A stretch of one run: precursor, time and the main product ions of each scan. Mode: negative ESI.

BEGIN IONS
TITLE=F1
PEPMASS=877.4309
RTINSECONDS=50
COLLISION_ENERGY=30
78.9187 187
80.9172 999
781.5874 37
877.4272 44
END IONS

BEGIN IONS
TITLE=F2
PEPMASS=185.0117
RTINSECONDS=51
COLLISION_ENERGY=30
59.0154 52
79.9583 181
80.9180 274
80.9660 29
95.9529 70
96.9611 999
END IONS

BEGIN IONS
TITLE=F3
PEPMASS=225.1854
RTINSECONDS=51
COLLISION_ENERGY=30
78.9207 141
80.9207 97
85.0316 23
225.1833 999
END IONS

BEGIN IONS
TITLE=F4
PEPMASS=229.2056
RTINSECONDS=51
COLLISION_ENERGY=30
79.9565 34
80.9176 51
96.9600 999
138.9704 50
227.2073 36
END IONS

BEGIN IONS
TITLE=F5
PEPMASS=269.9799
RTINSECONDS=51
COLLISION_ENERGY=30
80.9172 999
96.9609 27
END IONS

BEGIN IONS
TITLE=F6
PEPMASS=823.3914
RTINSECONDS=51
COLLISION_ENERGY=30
78.9186 999
80.9160 262
727.5437 77
729.5685 36
END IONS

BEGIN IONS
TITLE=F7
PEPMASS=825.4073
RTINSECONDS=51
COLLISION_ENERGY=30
78.9191 999
80.9165 541
731.5717 39
751.5429 40
825.4139 31
END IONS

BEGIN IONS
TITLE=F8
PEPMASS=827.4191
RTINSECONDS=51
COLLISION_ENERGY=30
78.9192 437
80.9171 578
229.1966 24
253.0916 133
273.1844 248
275.2012 999
511.2897 215
731.5868 25
753.5721 34
767.4719 23
827.4241 49
END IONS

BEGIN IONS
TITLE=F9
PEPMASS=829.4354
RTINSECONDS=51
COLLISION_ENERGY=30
78.9185 137
80.9170 374
249.1834 41
253.0911 26
275.2007 999
276.2030 26
277.2132 26
301.2162 80
511.2912 74
829.4478 27
END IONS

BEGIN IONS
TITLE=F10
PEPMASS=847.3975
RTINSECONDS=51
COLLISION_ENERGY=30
78.9192 999
751.5485 36
753.5662 111
END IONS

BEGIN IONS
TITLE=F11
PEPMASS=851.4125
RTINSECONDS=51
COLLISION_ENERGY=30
78.9194 239
80.9173 999
END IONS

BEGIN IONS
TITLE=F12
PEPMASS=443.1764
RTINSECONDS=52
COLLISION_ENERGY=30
78.9193 999
80.9165 51
END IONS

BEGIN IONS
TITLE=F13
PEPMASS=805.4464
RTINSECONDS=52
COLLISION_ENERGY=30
78.9193 999
80.9173 343
251.2003 303
253.0921 127
253.2172 302
273.1814 99
275.2007 199
489.3075 195
723.5059 108
723.5348 70
731.5780 65
745.4650 55
745.4918 66
773.5252 56
END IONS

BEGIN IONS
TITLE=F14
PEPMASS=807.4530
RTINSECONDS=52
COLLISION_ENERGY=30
78.9190 999
80.9170 704
253.0931 52
253.2168 274
275.1996 277
301.2128 44
489.3091 40
725.5435 29
END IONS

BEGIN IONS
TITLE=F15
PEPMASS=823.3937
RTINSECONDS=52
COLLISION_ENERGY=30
78.9189 999
80.9170 325
727.5438 75
729.5663 89
END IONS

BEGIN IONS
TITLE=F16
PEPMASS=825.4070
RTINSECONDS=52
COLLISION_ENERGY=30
78.9192 999
80.9170 622
273.1904 20
729.5691 43
731.5907 63
751.5433 82
END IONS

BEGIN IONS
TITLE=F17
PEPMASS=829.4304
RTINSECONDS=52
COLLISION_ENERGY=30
78.9198 109
80.9173 428
249.1885 45
253.0945 67
275.2026 999
276.2045 44
277.2081 33
301.2173 47
511.2975 100
END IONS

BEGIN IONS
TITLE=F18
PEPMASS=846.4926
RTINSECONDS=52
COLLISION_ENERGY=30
303.2360 25
750.5447 372
752.5612 999
END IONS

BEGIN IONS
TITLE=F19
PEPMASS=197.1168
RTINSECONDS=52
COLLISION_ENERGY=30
78.9207 999
END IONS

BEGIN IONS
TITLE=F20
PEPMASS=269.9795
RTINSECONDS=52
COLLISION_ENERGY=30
78.9169 21
80.9176 999
END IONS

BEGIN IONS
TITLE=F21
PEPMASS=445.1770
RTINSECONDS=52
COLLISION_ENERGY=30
78.9190 48
80.9171 999
END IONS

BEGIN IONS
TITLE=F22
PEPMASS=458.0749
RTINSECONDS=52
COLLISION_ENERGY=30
78.9214 42
80.9171 999
126.0565 878
286.1215 59
332.1614 75
END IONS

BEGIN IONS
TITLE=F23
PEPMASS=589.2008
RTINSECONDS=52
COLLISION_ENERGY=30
78.9193 999
END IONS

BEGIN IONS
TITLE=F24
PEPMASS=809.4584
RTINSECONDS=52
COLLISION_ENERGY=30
78.9186 102
80.9173 999
253.2137 72
275.2006 70
752.5379 74
809.4612 154
END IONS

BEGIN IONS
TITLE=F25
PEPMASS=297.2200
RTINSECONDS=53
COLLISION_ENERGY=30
78.9180 999
80.9178 298
96.9583 65
END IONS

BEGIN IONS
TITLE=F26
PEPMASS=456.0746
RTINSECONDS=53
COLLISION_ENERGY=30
78.9187 949
80.9176 31
126.0560 999
214.0968 25
251.0985 46
258.1224 43
286.1179 65
330.1101 42
332.1638 45
END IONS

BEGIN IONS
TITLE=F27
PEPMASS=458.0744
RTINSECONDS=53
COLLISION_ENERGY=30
78.9193 48
80.9167 788
126.0559 999
251.1007 33
286.1251 76
332.1580 84
401.2365 25
END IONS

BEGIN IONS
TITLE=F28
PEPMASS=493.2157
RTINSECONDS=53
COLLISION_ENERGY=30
78.9191 999
80.9167 58
347.2591 20
END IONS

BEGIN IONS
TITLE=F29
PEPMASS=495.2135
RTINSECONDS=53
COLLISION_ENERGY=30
78.9190 45
80.9172 999
END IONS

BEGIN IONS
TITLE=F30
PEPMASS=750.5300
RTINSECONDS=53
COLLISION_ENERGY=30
259.2426 47
301.2162 42
303.2304 999
331.2617 58
464.2891 47
464.3181 42
748.1097 50
END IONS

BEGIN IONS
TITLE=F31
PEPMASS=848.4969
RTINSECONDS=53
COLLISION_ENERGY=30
78.9189 67
303.2280 22
752.5632 999
754.5627 90
754.5866 84
848.5093 168
END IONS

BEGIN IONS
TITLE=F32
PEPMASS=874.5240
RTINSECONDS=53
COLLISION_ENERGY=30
78.9190 107
752.5416 23
752.5641 27
778.5745 286
780.5913 999
780.6964 22
874.5361 165
END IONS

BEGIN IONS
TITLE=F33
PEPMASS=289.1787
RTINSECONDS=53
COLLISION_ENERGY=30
78.9193 395
80.9182 999
83.0543 270
111.0825 546
137.0914 347
185.0173 201
227.1935 893
END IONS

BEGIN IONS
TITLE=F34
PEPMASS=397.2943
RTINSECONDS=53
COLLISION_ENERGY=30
78.9190 76
347.2587 999
365.2686 118
END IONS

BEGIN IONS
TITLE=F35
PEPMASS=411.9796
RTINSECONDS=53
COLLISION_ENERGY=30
78.9194 349
80.9159 386
347.2473 766
347.2641 999
349.2660 167
365.2768 410
END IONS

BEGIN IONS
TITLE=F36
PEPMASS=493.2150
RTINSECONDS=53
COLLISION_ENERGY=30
78.9191 999
80.9172 79
END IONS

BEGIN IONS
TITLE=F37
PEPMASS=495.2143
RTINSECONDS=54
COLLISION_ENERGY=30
78.9180 52
80.9169 999
END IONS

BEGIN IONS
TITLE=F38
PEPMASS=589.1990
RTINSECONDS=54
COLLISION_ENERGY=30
78.9188 999
END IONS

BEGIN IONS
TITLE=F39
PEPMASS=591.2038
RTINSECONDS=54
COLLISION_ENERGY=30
78.9186 735
80.9166 999
317.2150 23
END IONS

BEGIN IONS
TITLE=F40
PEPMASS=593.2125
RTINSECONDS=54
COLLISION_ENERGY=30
78.9188 68
80.9162 999
413.2912 177
593.2134 100
END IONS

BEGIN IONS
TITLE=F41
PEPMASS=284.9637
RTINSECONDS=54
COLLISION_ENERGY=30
78.9191 999
80.9180 32
96.9598 27
END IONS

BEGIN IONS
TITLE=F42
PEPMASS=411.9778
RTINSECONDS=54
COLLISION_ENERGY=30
78.9201 625
80.9191 51
135.0772 65
349.2791 999
END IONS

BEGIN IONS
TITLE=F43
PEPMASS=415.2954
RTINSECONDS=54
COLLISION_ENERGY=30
78.9192 999
80.9159 139
293.1725 38
294.1773 50
295.1829 75
321.2448 21
323.2470 35
325.2087 37
326.2049 38
327.2098 106
347.2476 35
END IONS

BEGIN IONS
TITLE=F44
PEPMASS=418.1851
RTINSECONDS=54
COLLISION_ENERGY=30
78.9173 29
80.9166 999
183.0993 20
END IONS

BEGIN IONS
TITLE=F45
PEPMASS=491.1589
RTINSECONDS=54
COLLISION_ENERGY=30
78.9190 999
80.9158 21
255.2292 47
END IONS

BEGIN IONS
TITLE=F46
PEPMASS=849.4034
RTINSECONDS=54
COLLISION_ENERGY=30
78.9185 117
80.9166 142
303.2383 21
304.2321 22
752.5507 30
753.5654 999
755.5735 128
END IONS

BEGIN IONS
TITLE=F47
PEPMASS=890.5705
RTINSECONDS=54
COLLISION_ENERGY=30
78.9183 87
80.9165 28
331.2677 6
753.5615 39
794.5648 217
794.6024 21
796.5231 23
796.5582 14
796.5781 49
796.6155 16
890.5686 999
END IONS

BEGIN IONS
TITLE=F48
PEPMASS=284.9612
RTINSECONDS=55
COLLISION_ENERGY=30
78.9199 999
96.9621 32
END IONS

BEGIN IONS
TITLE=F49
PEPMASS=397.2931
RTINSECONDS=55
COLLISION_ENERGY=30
78.9195 21
347.2589 999
365.2693 134
END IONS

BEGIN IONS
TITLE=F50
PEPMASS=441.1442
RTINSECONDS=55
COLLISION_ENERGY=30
78.9182 217
80.9169 999
347.2614 141
END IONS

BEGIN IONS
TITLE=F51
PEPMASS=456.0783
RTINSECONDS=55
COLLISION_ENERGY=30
78.9190 821
80.9175 63
126.0564 999
286.1240 152
332.1610 54
END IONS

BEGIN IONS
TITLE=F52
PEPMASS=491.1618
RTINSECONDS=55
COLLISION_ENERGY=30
78.9186 999
END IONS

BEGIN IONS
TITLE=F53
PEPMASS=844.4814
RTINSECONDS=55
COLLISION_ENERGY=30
78.9193 42
301.2139 33
750.5439 999
770.5577 39
844.4928 165
END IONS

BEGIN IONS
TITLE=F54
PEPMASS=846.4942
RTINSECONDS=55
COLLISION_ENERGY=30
78.9188 21
303.2313 28
750.5514 383
752.5606 999
846.4960 146
END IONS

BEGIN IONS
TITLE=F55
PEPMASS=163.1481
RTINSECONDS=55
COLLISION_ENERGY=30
80.9172 999
END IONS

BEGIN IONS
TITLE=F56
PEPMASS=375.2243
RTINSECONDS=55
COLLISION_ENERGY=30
59.0131 37
78.9197 148
78.9592 64
80.9155 91
179.8686 128
239.2365 999
375.2255 254
END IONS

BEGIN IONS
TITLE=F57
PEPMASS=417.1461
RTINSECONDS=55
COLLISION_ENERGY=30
78.9191 52
80.9171 999
END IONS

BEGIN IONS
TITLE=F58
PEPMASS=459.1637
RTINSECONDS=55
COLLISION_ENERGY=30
78.9182 999
80.9165 886
127.0621 40
281.2468 35
END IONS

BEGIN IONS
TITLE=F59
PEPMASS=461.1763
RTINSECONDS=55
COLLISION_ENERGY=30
78.9192 423
80.9180 999
172.9974 52
325.3037 101
357.1632 30
END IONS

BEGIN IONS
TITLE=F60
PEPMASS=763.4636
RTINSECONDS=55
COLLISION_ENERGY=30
763.4058 10
763.4702 999
763.5444 18
763.6158 10
END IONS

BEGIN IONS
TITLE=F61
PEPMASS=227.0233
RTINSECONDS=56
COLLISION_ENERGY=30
79.9588 35
96.9613 999
227.0260 803
END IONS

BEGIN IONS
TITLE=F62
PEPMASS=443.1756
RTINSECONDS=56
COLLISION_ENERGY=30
78.9190 999
80.9164 138
END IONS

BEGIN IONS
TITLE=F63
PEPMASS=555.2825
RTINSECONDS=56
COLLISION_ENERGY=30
225.0068 8
555.2850 999
END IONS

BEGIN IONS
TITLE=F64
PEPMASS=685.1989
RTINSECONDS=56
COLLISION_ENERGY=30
78.9182 193
80.9198 23
555.2662 20
555.2872 61
561.2526 999
605.2920 53
605.4612 96
685.2016 767
END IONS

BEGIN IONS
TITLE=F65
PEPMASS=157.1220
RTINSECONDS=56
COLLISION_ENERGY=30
41.0044 208
59.0122 500
59.0163 999
68.9979 405
80.9165 878
END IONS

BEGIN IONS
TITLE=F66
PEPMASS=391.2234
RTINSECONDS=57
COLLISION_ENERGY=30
80.9171 34
152.9957 83
255.2311 999
END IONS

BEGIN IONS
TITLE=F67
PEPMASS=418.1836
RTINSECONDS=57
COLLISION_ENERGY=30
65.9996 35
78.9192 92
80.9172 999
109.0308 64
112.0383 100
138.0289 21
183.1000 103
205.1280 52
205.1602 26
248.9797 67
282.2532 41
END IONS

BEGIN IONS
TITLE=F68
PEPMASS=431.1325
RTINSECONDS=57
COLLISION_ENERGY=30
78.9191 999
80.9176 529
241.1200 35
328.9337 30
359.2283 32
END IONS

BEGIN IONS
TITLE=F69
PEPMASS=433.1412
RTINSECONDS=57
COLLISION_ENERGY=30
78.9186 92
80.9168 999
226.0326 58
227.0214 91
297.2707 42
297.2895 25
347.2481 36
END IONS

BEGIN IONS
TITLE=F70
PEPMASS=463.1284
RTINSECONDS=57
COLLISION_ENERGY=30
59.0150 21
78.9183 999
80.9159 116
258.0553 90
END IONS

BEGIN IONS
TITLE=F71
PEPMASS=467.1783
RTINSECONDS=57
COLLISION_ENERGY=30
78.9182 33
80.9170 999
319.2356 21
331.2666 30
END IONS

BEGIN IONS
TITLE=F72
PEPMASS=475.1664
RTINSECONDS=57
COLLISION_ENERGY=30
78.9192 999
80.9173 245
339.3289 37
END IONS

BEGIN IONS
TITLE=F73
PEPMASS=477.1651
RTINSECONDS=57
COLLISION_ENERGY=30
78.9187 441
80.9170 999
227.0245 513
283.2721 22
284.2671 45
END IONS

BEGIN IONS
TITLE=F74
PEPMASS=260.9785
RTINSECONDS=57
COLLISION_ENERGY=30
78.9178 20
80.9175 999
166.0247 22
END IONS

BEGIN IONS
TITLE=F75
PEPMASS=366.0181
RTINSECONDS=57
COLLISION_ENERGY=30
78.9193 154
304.2657 22
348.2628 999
END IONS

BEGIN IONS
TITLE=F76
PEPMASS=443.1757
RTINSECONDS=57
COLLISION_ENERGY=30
78.9190 999
80.9172 202
END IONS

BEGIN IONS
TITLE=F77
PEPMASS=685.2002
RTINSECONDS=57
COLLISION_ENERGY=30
78.9185 150
561.2509 999
561.3265 22
605.2766 31
685.2043 519
END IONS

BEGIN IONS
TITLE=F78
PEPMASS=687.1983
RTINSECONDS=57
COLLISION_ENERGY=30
78.9183 24
80.9171 116
561.2545 999
563.2539 45
687.2032 602
END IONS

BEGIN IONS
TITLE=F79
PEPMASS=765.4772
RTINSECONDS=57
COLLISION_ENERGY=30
561.2448 6
763.0481 5
765.4824 999
END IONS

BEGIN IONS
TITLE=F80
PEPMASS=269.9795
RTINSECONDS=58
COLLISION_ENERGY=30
80.9181 999
96.9607 23
END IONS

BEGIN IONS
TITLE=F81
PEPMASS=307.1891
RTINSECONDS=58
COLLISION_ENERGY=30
43.0194 164
61.9903 197
78.9238 999
79.9563 559
80.9183 843
83.0524 341
97.0651 492
123.0441 139
125.0619 908
129.0574 142
END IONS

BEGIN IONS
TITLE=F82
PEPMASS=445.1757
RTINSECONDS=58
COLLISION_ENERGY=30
78.9190 117
80.9170 999
END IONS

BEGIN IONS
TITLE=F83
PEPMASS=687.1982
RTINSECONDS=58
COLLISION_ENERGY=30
80.9170 112
561.2516 999
563.2494 52
605.2819 33
687.2065 571
END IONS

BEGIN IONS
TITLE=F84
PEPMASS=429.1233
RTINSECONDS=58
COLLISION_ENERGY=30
59.0143 22
78.9191 999
80.9163 340
173.0057 33
216.8318 37
217.1460 37
347.2532 24
399.3619 38
END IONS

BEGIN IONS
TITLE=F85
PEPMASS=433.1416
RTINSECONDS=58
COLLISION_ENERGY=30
78.9214 89
80.9170 999
80.9582 22
227.0271 89
297.2827 42
END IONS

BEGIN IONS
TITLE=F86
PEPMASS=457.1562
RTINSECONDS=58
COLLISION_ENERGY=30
61.9884 41
78.9193 999
80.9167 403
180.9789 26
227.0229 136
229.0166 144
457.1586 102
END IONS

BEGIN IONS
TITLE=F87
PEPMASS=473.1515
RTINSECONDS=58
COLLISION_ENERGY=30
78.9189 999
80.9162 253
95.0486 57
255.2319 131
255.2596 56
END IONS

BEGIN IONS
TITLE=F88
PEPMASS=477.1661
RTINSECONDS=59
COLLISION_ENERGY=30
78.9198 200
80.9174 999
174.0168 23
227.0224 348
284.2754 29
END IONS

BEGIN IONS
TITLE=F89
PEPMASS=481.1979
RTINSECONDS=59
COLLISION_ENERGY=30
78.9190 51
80.9169 999
347.2558 29
END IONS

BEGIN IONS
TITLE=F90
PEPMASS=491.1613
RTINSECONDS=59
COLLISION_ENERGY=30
78.9185 999
80.9206 34
160.8409 71
255.2380 317
389.2025 74
END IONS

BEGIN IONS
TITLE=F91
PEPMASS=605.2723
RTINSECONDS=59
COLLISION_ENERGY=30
518.2416 31
561.2538 999
END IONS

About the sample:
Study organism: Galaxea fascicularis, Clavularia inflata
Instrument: ABI Sciex 6600 TripleTOF
Study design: Two symbiotic corals, the stony coral Galaxea fascicularis and the soft coral Clavularia inflata, were exposed to acute heat stress (33 °C for 72 h) or kept at 27 °C. Whole holobiont metabolomes were compared to identify lineage-specific thermal responses.
Material: whole coral holobiont
Time: 72 h
Method: HILIC, negative mode
Treatment: control (27 °C)
Run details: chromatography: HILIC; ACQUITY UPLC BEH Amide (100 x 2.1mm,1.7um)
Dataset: Lineage-Specific Thermal Tolerance Mechanisms in Stony and Soft Corals: Insights from Photophysiology and Metabolomics
Repository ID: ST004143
